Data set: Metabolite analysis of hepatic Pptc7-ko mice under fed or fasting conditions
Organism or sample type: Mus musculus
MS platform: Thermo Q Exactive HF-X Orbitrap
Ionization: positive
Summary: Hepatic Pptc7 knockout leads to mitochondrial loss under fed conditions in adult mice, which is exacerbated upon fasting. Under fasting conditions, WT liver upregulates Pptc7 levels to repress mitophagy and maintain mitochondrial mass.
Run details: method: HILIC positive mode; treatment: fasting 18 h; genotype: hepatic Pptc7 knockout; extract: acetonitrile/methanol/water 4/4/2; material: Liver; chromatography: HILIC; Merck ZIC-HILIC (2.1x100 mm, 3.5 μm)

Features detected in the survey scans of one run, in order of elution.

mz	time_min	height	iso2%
164.0082	12.93	3.1e6	1
185.9902	12.93	8.2e5	-
283.0453	12.93	6.5e5	-
205.0348	12.93	4.4e5	-
305.0272	12.93	3.5e5	-
201.9641	12.93	3.0e5	-
179.9822	12.93	2.6e5	-
162.1124	12.94	1.4e6	-
74.0607	12.94	4.1e5	-
72.0814	12.95	3.3e5	-
393.2051	12.95	2.3e5	-
116.1072	13.00	3.2e5	-
112.0873	13.03	2.1e6	-
103.1234	13.03	2.2e5	-
95.0609	13.04	3.8e5	-
156.0422	13.10	9.8e5	-
116.1073	13.12	3.3e5	-
304.1615	13.14	3.0e5	-
169.9858	13.20	2.5e5	-
170.0924	13.22	5.4e5	-
425.0443	13.22	5.1e5	-
101.0714	13.22	4.0e5	-
170.0576	13.25	2.3e5	-
204.1230	13.28	4.9e5	-
111.0556	13.32	4.1e5	-
110.0716	13.34	8.8e5	-
686.4390	13.35	2.5e5	-
196.0734	13.40	3.5e5	-
249.0634	13.51	6.7e5	-
74.0607	13.53	4.2e5	-
86.0970	13.53	2.5e5	-
88.0763	13.55	3.0e6	-
100.0874	13.55	2.6e6	-
132.1020	13.56	3.5e5	-
104.0711	13.56	2.9e5	-
108.0560	13.64	2.9e5	-
685.4356	13.68	5.9e5	-
233.1495	13.89	2.5e6	1
144.1019	13.90	3.2e5	-
194.0577	13.94	5.8e5	-
108.0560	14.00	2.8e5	-
345.0780	14.01	5.0e5	4
296.1161	14.10	3.2e5	-
246.1560	14.18	5.9e5	-
232.1404	14.22	3.4e5	-
284.0324	14.32	5.3e5	-
222.0291	14.32	3.7e5	8
262.0505	14.32	2.8e5	-
102.0918	14.33	1.3e6	-
120.1021	14.35	6.1e5	-
104.0710	14.40	2.2e5	-
318.2021	14.47	2.9e5	-
250.0933	14.59	3.5e5	-
298.0967	14.60	4.8e5	-
354.1228	14.60	2.3e5	-
139.0577	14.64	2.4e5	-
203.1390	14.67	3.3e5	-
139.0576	14.73	2.3e5	-
72.0814	14.82	3.0e5	-
375.2236	14.87	6.8e5	-
218.1499	15.09	1.4e6	-
132.0768	15.10	7.9e5	-
232.1404	15.15	8.0e5	-
139.0577	15.28	2.5e5	-
357.1225	15.36	9.2e5	4
484.2767	15.36	9.1e5	-
242.6419	15.36	9.1e5	-
177.1233	15.47	2.0e6	-
126.0221	15.76	3.1e5	-
139.0577	15.80	2.7e5	-
139.0577	16.13	2.9e5	-
69.0454	16.17	2.6e5	-
204.1342	16.18	6.5e5	-
221.1495	16.18	4.1e5	-
189.1346	16.19	3.0e6	-
204.1475	16.19	2.9e5	-
188.1393	16.31	4.6e5	-
309.1655	16.49	3.4e5	-
190.1186	16.49	3.3e5	-
272.1716	16.63	3.9e5	-
175.1189	16.76	2.0e6	-
144.9821	16.79	7.6e5	-
146.9803	16.82	3.5e5	-
174.1237	16.89	4.0e5	-
147.1128	16.92	8.4e5	-
99.0921	17.21	2.4e5	-
96.0449	17.23	2.8e5	-
104.1074	17.25	5.4e5	-
177.0609	17.29	2.3e5	-
102.0918	17.30	1.9e6	-
99.0921	17.30	1.5e6	-
129.1023	17.30	7.5e5	-
104.1074	17.30	4.7e5	-
191.0766	17.30	4.5e5	-
100.0761	17.30	3.8e5	-
148.1101	17.30	3.1e5	-
90.0919	17.31	4.0e5	-
128.0707	17.31	2.4e5	-
117.1024	17.31	2.2e5	-
70.0658	17.33	2.3e6	-
85.0766	17.33	6.9e5	-
134.0943	17.33	3.6e5	-
101.0714	17.33	3.6e5	-
118.0865	17.34	1.3e6	-
97.0765	17.34	2.4e5	-
106.0866	17.57	3.9e5	-
102.0554	17.77	9.7e5	-
164.0739	17.79	2.3e6	5
84.0814	18.04	4.8e5	-
130.0864	18.05	1.3e6	-
98.0969	18.05	3.3e5	-
132.0768	18.07	5.1e5	-
116.1072	18.08	3.0e5	-
113.1076	18.08	2.6e5	-
120.9664	18.21	3.0e5	-
120.0478	18.57	1.9e6	-
69.0454	18.64	2.9e5	-
123.5944	18.65	5.6e5	-
212.0197	18.67	2.3e5	-
247.1783	18.68	4.1e5	-
165.0509	18.69	1.2e6	-
100.0874	18.70	4.4e5	-
72.0814	18.70	3.2e5	-
74.0971	18.71	1.3e6	-
205.1546	18.87	1.3e6	-
260.1968	19.25	3.1e5	-
179.1284	19.33	5.6e5	-
123.9409	19.34	2.4e5	-
72.0815	19.36	3.7e5	-
144.1019	19.39	8.9e5	-
357.2495	19.39	7.3e5	-
216.0354	19.71	3.9e5	-
139.0577	19.92	4.0e5	-
139.0614	19.97	2.5e5	-
175.1441	20.05	1.1e6	-
284.9722	20.52	5.3e5	-
136.0483	20.52	4.8e5	-
126.0551	20.52	4.2e5	-
146.0811	20.52	3.2e5	-
202.9692	20.53	6.7e5	8
130.0863	20.54	2.5e5	-
136.9402	20.54	2.4e5	-
126.0551	20.59	2.7e5	-
156.0421	20.70	4.0e5	-
90.0919	20.75	5.1e5	-
140.0681	20.76	7.2e5	-
352.9088	20.76	6.4e5	12
430.8862	20.76	5.6e5	16
274.9315	20.76	5.6e5	-
508.8638	20.76	2.9e5	25
196.9544	20.76	2.3e5	-
104.1074	20.78	1.1e6	-
126.0551	20.78	3.2e5	-
268.1038	20.78	2.5e5	-
301.1409	20.85	6.2e5	-
279.1589	20.85	2.2e5	-
140.0549	20.86	2.6e5	-
96.0449	20.91	3.9e5	-
110.0604	20.91	2.3e5	-
298.1872	20.94	5.9e5	-
310.2351	20.94	3.9e5	-
413.2660	21.07	2.9e5	-
72.0814	21.09	2.8e5	-
316.3208	21.18	3.8e5	-
302.3051	21.19	4.1e5	-
288.2895	21.20	1.3e6	3
274.2738	21.20	1.1e6	-
710.5180	21.20	4.1e5	-
313.2846	21.20	2.8e5	-
332.3308	21.21	1.5e6	3
72.0814	21.21	2.7e5	-
330.3363	21.21	2.3e5	-
244.2634	21.22	4.2e5	-
256.2997	21.24	5.0e5	-
173.0784	21.24	3.7e5	-
100.0873	21.24	3.4e5	-
128.9536	21.24	3.3e5	-
258.2790	21.24	3.3e5	-
118.1229	21.24	2.3e5	-
665.4600	21.25	2.0e6	-
722.5094	21.25	7.5e5	-
230.2477	21.25	6.9e5	-
702.4126	21.25	5.0e5	-
694.4953	21.25	2.4e5	-
680.4799	21.29	2.9e6	11
721.5066	21.29	1.4e6	-
701.4092	21.29	1.0e6	-
726.4618	21.29	7.6e5	14
750.5218	21.29	5.6e5	-
120.0810	21.31	3.6e5	-
106.0866	21.34	3.5e5	-
116.1072	21.35	3.0e5	-
512.5037	21.42	3.7e5	9
130.1591	21.57	5.4e5	-
118.0865	21.88	3.6e5	-
123.9409	21.91	4.8e5	-
140.0682	21.97	3.8e5	-
333.3343	21.97	3.8e5	-
118.0865	21.98	5.7e5	-
460.2691	22.00	7.9e5	-
